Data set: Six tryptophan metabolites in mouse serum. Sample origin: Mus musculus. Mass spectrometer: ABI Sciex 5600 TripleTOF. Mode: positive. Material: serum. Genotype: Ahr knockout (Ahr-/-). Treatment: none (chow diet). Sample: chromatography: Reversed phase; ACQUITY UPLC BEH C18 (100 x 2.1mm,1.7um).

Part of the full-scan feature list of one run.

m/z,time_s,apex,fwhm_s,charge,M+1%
433.2495,865,6.1e2,16,-,-
665.4534,865,5.6e2,18,-,-
507.3602,865,4.9e2,18,-,-
766.5295,868,9.4e2,21,-,-
344.2900,870,1.4e3,23,-,-
819.5870,870,8.3e2,78,-,-
663.4471,873,1.1e3,13,-,-
288.6396,875,1.1e3,16,-,-
853.5530,875,1.1e3,57,-,-
641.4285,878,1.4e3,16,-,-
623.5013,881,1.2e3,21,-,-
643.4123,881,1.1e3,18,-,-
836.6235,881,1.1e3,18,-,-
801.6185,881,9.3e2,49,-,-
796.7562,881,9.3e2,26,-,-
705.4218,881,7.8e2,23,-,-
844.5792,883,8.2e2,47,-,-
824.5597,883,7.3e2,23,-,-
607.3763,883,4.8e2,18,-,-
755.5388,886,1.3e3,62,-,-
599.3870,886,8.8e2,21,-,-
425.2898,886,7.9e2,10,-,-
793.5384,886,6.0e2,10,-,-
665.4227,886,5.3e2,44,-,-
381.2496,886,5.2e2,39,-,-
835.5965,886,4.5e2,28,-,-
401.7622,888,1.0e3,26,-,-
502.4970,888,8.6e2,57,-,-
796.5386,888,6.7e2,26,-,-
856.5746,888,6.6e2,49,-,-
298.3105,888,6.3e2,18,-,-
738.4799,888,5.7e2,13,-,-
748.5255,888,5.3e2,60,-,-
443.3329,888,4.5e2,26,-,-
894.5379,888,3.8e2,31,-,-
609.3947,891,5.1e2,54,-,-
773.5533,891,4.8e2,13,-,-
126.9615,891,4.3e2,44,-,-
329.2703,894,1.0e3,26,-,-
694.4397,894,6.1e2,23,-,-
875.5790,894,5.2e2,41,-,-
718.4707,896,1.3e3,13,-,-
349.2732,896,1.0e3,13,-,-
389.2654,896,5.9e2,21,-,-
683.4384,896,5.1e2,23,-,-
871.8838,896,4.5e2,28,-,-
691.9686,896,3.9e2,21,2,114
381.3505,896,3.8e2,57,-,-
574.8935,896,3.3e2,18,-,-
575.3946,899,5.9e2,18,-,-
690.4346,899,4.3e2,36,-,-
847.5464,899,3.7e2,31,-,-
542.3233,899,3.0e2,16,-,-
823.6003,901,1.3e3,49,-,-
676.5442,901,1.2e3,26,-,-
782.3445,901,8.7e2,39,-,-
784.4712,901,6.2e2,18,-,-
826.6270,901,6.1e2,26,-,-
329.7716,901,5.9e2,21,-,-
732.4414,901,5.3e2,31,-,-
669.9544,901,5.3e2,18,2,99
789.5467,901,5.0e2,18,-,-
519.3261,901,4.2e2,23,-,-
623.4100,901,4.1e2,44,-,-
821.5203,901,3.8e2,13,-,-
690.5437,901,3.0e2,21,-,-
822.5523,904,1.3e3,49,-,-
678.4330,904,1.0e3,54,1,69
904.5518,904,7.7e2,18,-,-
672.4298,904,6.0e2,10,-,-
285.2793,904,5.0e2,21,-,-
825.4810,904,4.3e2,16,1,75
837.6132,904,4.1e2,28,-,-
824.5745,907,1.1e3,34,-,-
854.5584,907,8.5e2,47,1,67
874.5750,907,7.5e2,67,-,-
840.5566,907,6.5e2,21,-,-
787.5095,907,6.1e2,39,-,-
860.5304,907,4.7e2,44,-,-
647.9397,907,4.4e2,21,-,-
382.2242,907,3.9e2,21,-,-
398.3825,907,3.0e2,18,-,-
857.5893,907,2.9e2,16,-,-
227.1997,909,1.2e3,10,-,-
209.1891,909,1.0e3,8,-,-
840.5738,909,6.2e2,34,1,54
717.5587,909,5.5e2,28,-,-
577.5175,909,4.7e2,41,-,-
721.5757,909,3.6e2,21,-,-
852.5484,912,1.2e3,65,-,-
509.2783,912,1.1e3,31,1,48
864.5595,912,8.9e2,54,-,-
834.5885,912,8.5e2,41,-,-
283.2628,912,7.9e2,31,-,-
487.2956,912,7.1e2,70,-,-
397.3848,912,5.0e2,26,-,-
652.4197,912,3.9e2,26,-,-
213.1094,912,3.2e2,41,-,-
331.2222,912,2.7e2,13,-,-
772.5417,914,9.6e2,21,-,-
